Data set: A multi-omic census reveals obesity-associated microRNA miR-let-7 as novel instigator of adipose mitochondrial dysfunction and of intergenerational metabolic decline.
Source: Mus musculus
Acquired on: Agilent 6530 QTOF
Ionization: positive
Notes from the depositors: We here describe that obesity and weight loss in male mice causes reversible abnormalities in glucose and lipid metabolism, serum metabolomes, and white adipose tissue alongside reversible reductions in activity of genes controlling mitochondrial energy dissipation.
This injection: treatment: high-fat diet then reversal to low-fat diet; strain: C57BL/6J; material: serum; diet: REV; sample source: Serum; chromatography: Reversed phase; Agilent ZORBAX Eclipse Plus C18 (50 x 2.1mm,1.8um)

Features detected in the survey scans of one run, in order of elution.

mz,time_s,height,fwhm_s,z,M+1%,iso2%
449.077,60,3.5e3,4,1,22,-
320.227,60,2.9e3,2,-,-,-
493.040,60,2.0e3,3,-,-,-
263.078,60,1.5e3,5,-,-,-
471.058,60,2.7e3,3,1,25,-
276.121,60,2.5e3,3,-,-,-
176.041,60,1.9e3,3,-,-,-
103.039,60,1.4e3,4,-,-,-
165.092,60,1.3e3,5,-,-,-
129.067,60,8.8e2,3,-,-,-
334.937,60,8.3e2,6,-,-,-
212.017,60,7.8e2,2,-,-,-
315.165,60,7.7e2,2,-,-,-
131.085,60,7.0e2,2,-,-,-
90.055,60,2.5e3,6,-,-,-
298.101,60,1.6e3,4,-,-,-
322.994,60,1.6e3,3,-,-,-
185.041,60,1.3e3,11,-,-,-
157.092,60,1.1e3,2,-,-,-
151.044,60,7.9e2,2,-,-,-
342.065,60,6.9e2,3,-,-,-
138.053,61,3.9e3,3,-,-,-
181.025,61,1.9e3,3,-,-,-
293.198,61,7.3e2,3,-,-,-
58.066,61,1.9e3,3,-,-,-
312.784,61,1.2e3,5,-,-,-
228.024,61,9.7e2,2,-,-,-
160.036,61,9.5e2,2,-,-,-
340.794,61,7.5e2,2,-,-,-
295.159,61,7.2e2,2,-,-,-
115.038,61,2.6e3,4,-,-,-
244.080,61,1.8e3,3,-,-,-
206.042,61,1.4e3,3,-,-,-
365.104,61,1.3e3,6,-,-,-
104.218,62,1.1e3,5,-,-,-
209.019,62,1.1e3,4,-,-,-
520.858,62,9.7e2,7,-,-,-
512.816,62,6.9e2,5,-,-,-
273.049,62,3.7e3,3,-,-,-
460.898,62,9.1e2,5,-,-,-
446.671,62,8.6e2,4,-,-,-
498.839,62,8.2e2,4,-,-,-
374.153,62,8.1e2,3,-,-,-
113.024,62,7.6e2,3,-,-,-
188.129,62,4.2e3,4,-,-,-
372.739,62,1.7e3,4,-,-,-
282.837,62,1.5e3,5,-,-,-
200.858,62,1.2e3,5,-,-,-
263.011,62,1.0e3,7,-,-,-
428.703,62,7.4e2,3,-,-,-
382.216,63,1.9e3,2,-,-,-
280.840,63,1.7e3,8,-,-,-
189.148,63,1.3e3,2,-,-,-
224.879,63,1.0e3,3,-,-,-
510.822,63,7.3e2,4,-,-,-
129.078,63,3.3e3,3,-,-,-
344.983,63,2.1e3,9,-,-,-
402.940,63,2.0e3,8,-,-,-
323.002,63,1.7e3,12,-,-,-
98.060,63,1.3e3,4,-,-,-
159.068,63,1.1e3,2,-,-,-
121.976,63,8.3e2,5,-,-,-
61.126,63,8.2e2,3,-,-,-
296.816,63,7.4e2,5,-,-,-
134.028,63,7.4e2,2,-,-,-
388.201,63,7.0e2,2,-,-,-
98.095,63,6.9e2,5,-,-,-
176.161,63,3.5e3,4,-,-,-
141.067,63,3.2e3,3,-,-,-
222.881,63,2.8e3,8,-,-,-
155.054,63,2.2e3,4,-,-,-
221.029,63,1.3e3,5,-,-,-
255.098,63,1.2e3,3,-,-,-
458.706,63,8.4e2,3,-,-,-
456.713,63,8.2e2,6,-,-,-
572.634,63,7.8e2,3,-,-,-
176.164,64,3.9e3,2,-,-,-
271.038,64,1.9e3,9,-,-,-
197.096,64,9.2e2,8,-,-,-
330.069,64,8.1e2,2,-,-,-
428.698,64,8.0e2,2,-,-,-
454.720,64,7.8e2,4,-,-,-
162.213,64,3.0e3,3,-,-,-
120.988,64,1.9e3,3,-,-,-
255.101,64,1.3e3,2,-,-,-
224.876,64,1.3e3,3,-,-,-
338.798,64,1.1e3,6,-,-,-
208.894,64,1.1e3,2,-,-,-
105.043,64,8.5e2,4,-,-,-
127.040,64,8.3e2,2,-,-,-
398.757,64,7.0e2,5,-,-,-
396.755,64,7.0e2,3,-,-,-
259.092,64,1.2e3,2,-,-,-
924.020,64,8.0e2,6,-,-,-
578.815,64,7.5e2,9,-,-,-
258.817,65,1.2e3,2,-,-,-
247.025,65,8.8e2,3,-,-,-
460.903,65,8.3e2,5,-,-,-
123.059,65,7.1e2,4,-,-,-
150.112,65,2.8e3,3,-,-,-
178.119,65,1.0e3,4,-,-,-
263.079,65,9.2e2,5,-,-,-
224.128,65,7.5e2,7,-,-,-
159.071,65,7.5e2,2,-,-,-
126.024,65,7.0e2,2,-,-,-
119.017,65,2.8e3,3,-,-,-
206.895,65,1.5e3,8,-,-,-
220.032,65,8.3e2,3,-,-,-
511.983,66,2.3e3,4,-,-,-
533.962,66,1.5e3,2,-,-,-
216.923,66,1.0e3,3,-,-,-
529.932,66,9.6e2,2,-,-,-
591.921,66,9.5e2,3,-,-,-
484.276,66,9.3e2,4,-,-,-
625.869,66,9.0e2,3,-,-,-
471.978,66,8.8e2,2,-,-,-
230.993,66,8.5e2,3,-,-,-
128.102,66,7.6e2,2,-,-,-
449.994,66,4.0e3,3,-,-,-
142.049,66,1.4e3,3,-,-,-
451.992,66,1.4e3,3,-,-,-
217.118,66,1.3e3,3,-,-,-
215.016,66,1.3e3,3,-,-,-
130.119,66,1.3e3,4,-,-,-
170.089,66,1.2e3,6,-,-,-
414.014,66,1.1e3,3,-,-,-
623.862,66,7.1e2,3,-,-,-
695.133,66,7.0e2,2,-,-,-
212.103,66,3.6e3,4,1,21,-
507.954,66,2.5e3,3,-,-,-
156.074,66,2.4e3,7,-,-,-
572.095,66,1.9e3,3,-,-,-
490.004,66,1.8e3,4,-,-,-
346.198,66,1.6e3,3,-,-,-
189.159,66,1.4e3,3,-,-,-
761.080,66,1.0e3,2,-,-,-
739.097,66,9.4e2,2,-,-,-
565.912,66,8.6e2,3,-,-,-
465.969,66,8.1e2,3,-,-,-
709.835,66,7.6e2,2,-,-,-
305.147,66,7.2e2,3,-,-,-
523.925,66,7.2e2,2,-,-,-
158.963,67,1.8e3,16,-,-,-
271.041,67,1.5e3,8,-,-,-
88.076,67,1.3e3,3,-,-,-
106.169,67,1.3e3,6,-,-,-
198.093,67,1.3e3,4,-,-,-
509.945,67,1.1e3,3,-,-,-
717.117,67,9.0e2,3,-,-,-
465.148,67,8.4e2,2,-,-,-
567.907,67,7.6e2,3,-,-,-
104.993,67,7.2e2,3,-,-,-
408.013,67,2.0e3,2,-,-,-
165.012,67,1.9e3,4,-,-,-
162.987,67,1.3e3,2,-,-,-
261.095,67,1.2e3,5,-,-,-
90.977,67,2.8e3,7,-,-,-
180.896,67,1.5e3,11,-,-,-
224.874,67,9.6e2,3,-,-,-
349.170,68,2.4e3,3,-,-,-
191.040,68,1.3e3,5,-,-,-
282.050,68,3.1e3,3,-,-,-
357.153,68,2.7e3,3,-,-,-
247.164,68,1.7e3,2,-,-,-
174.088,68,1.3e3,3,-,-,-
324.034,68,1.0e3,2,-,-,-
197.052,68,9.1e2,5,-,-,-
472.204,68,7.0e2,2,-,-,-
192.034,68,2.5e3,3,-,-,-
509.161,68,1.5e3,2,-,-,-
158.006,68,1.3e3,4,-,-,-
174.148,68,1.1e3,2,-,-,-
118.204,68,1.0e3,3,-,-,-
231.169,69,1.8e3,2,-,-,-
284.874,69,6.9e2,5,-,-,-
141.066,69,3.0e3,2,-,-,-
145.050,69,1.8e3,8,-,-,-
236.994,69,1.8e3,3,-,-,-
103.040,69,1.2e3,7,-,-,-
260.929,69,1.1e3,4,-,-,-
258.935,69,3.0e3,4,-,-,-
148.089,69,2.0e3,3,-,-,-
320.936,69,1.9e3,2,-,-,-
375.051,69,1.7e3,3,-,-,-
216.949,69,1.6e3,3,-,-,-
274.913,69,1.2e3,2,-,-,-
148.961,69,1.1e3,2,-,-,-
548.035,69,8.9e2,3,-,-,-
157.011,70,3.0e3,2,-,-,-
356.977,70,2.6e3,3,-,-,-
298.946,70,2.3e3,3,-,-,-
215.018,70,1.5e3,4,-,-,-
165.013,70,1.2e3,4,-,-,-
127.041,70,1.1e3,10,-,-,-
556.932,70,1.0e3,2,-,-,-
439.002,70,8.5e2,4,-,-,-
534.961,70,7.4e2,2,-,-,-
334.995,70,3.4e3,3,-,-,-
381.037,70,2.2e3,4,-,-,-
194.967,70,2.2e3,4,-,-,-
